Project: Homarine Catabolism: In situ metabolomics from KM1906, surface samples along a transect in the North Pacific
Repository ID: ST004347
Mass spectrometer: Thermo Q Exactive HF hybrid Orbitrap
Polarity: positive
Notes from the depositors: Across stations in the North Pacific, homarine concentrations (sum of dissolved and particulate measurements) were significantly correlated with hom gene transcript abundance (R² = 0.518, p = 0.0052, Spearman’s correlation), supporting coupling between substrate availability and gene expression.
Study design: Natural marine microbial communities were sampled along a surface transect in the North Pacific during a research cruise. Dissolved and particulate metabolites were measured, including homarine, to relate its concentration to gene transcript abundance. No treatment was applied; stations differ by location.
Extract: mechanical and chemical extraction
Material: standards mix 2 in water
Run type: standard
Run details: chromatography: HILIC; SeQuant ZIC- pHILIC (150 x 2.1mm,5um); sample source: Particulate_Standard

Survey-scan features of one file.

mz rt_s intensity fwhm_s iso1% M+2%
120.081 284 2.7e4 41 - -
75.056 285 1.9e5 100 - -
94.546 285 6.0e4 14 - -
579.138 285 4.0e4 14 - -
135.102 285 3.8e4 93 - -
180.102 285 2.8e4 61 - -
137.059 286 1.1e5 33 - -
386.043 286 8.2e4 30 - -
167.154 286 3.0e4 42 - -
431.101 287 5.3e4 28 - -
273.254 287 3.0e4 45 - -
334.311 288 3.1e4 41 - -
147.055 288 2.8e4 42 - -
159.149 290 3.5e4 37 - -
206.139 290 5.3e4 6 - -
297.041 291 4.1e4 12 - -
73.533 291 2.9e4 17 - -
394.353 292 3.1e4 14 - -
302.306 292 3.0e4 45 - -
112.062 296 1.4e5 17 - -
96.056 296 3.8e4 15 - -
110.072 296 3.2e4 21 - -
85.052 296 3.1e4 14 - -
120.056 297 3.0e4 20 - -
111.040 298 4.5e4 19 - -
340.349 298 3.6e4 55 - -
473.958 299 4.3e4 60 - -
188.128 301 3.6e4 37 - -
95.050 302 5.2e4 31 - -
134.118 302 3.3e4 41 - -
172.153 302 2.9e4 30 - -
174.113 303 4.4e4 40 - -
261.121 305 6.2e4 44 - -
357.099 306 4.7e4 58 - -
420.333 307 3.2e4 36 - -
94.546 308 4.8e4 12 - -
184.046 309 7.6e4 37 - -
219.048 309 3.0e4 26 - -
270.038 310 2.8e4 28 - -
609.131 311 3.3e4 17 - -
208.065 311 2.8e4 10 - -
208.062 315 4.8e4 23 - -
352.036 316 4.8e4 33 - -
132.102 317 1.4e5 240 - -
120.066 317 2.9e4 24 - -
225.072 318 7.9e4 54 - -
313.996 319 7.4e4 54 - -
230.085 319 2.8e4 13 - -
147.003 320 6.1e4 27 - -
248.088 321 6.3e4 75 - -
213.087 321 4.4e4 13 - -
352.197 321 3.2e4 38 - -
317.091 321 2.9e4 21 - -
146.081 321 6.9e4 50 - -
182.013 321 5.9e4 54 - -
163.062 321 5.3e4 25 - -
241.060 321 3.2e4 46 - -
256.165 321 3.0e4 14 - -
261.243 321 2.8e4 41 - -
391.961 322 7.8e4 55 - -
173.011 322 4.5e4 40 - -
144.085 323 1.1e5 14 - -
294.952 323 6.4e4 81 - -
187.127 323 3.4e4 30 - -
590.064 323 3.2e4 21 - -
206.028 323 2.8e4 64 - -
158.081 324 3.9e4 89 - -
178.123 324 2.9e4 105 - -
209.059 326 7.2e4 34 - -
290.049 326 5.5e4 33 - -
375.052 326 4.1e4 23 - -
103.087 326 3.8e4 67 - -
411.989 326 3.8e4 21 - -
469.939 327 3.7e4 34 - -
172.097 328 3.4e4 30 - -
184.108 328 3.3e4 12 - -
196.108 329 3.6e4 20 - -
314.147 329 3.2e4 4 - -
112.076 330 1.8e5 90 - -
166.035 330 1.5e5 68 - -
60.065 330 1.2e5 124 - -
126.435 330 4.9e4 9 - -
332.186 330 4.8e4 48 - -
64.017 330 3.4e4 17 - -
110.072 330 3.0e4 8 - -
127.073 331 1.4e5 13 - -
65.027 331 3.1e4 13 - -
185.173 333 4.4e4 26 - -
98.061 333 4.2e4 55 - -
82.066 334 9.0e4 42 - -
105.034 334 4.9e4 45 - -
334.311 334 3.1e4 7 - -
463.401 335 6.7e4 28 - -
93.045 335 5.5e4 5 - -
221.059 335 5.0e4 34 - -
229.199 335 4.2e4 23 - -
420.332 335 3.3e4 13 - -
82.053 335 2.9e4 30 - -
168.033 336 3.4e4 9 - -
202.144 338 4.6e4 10 - -
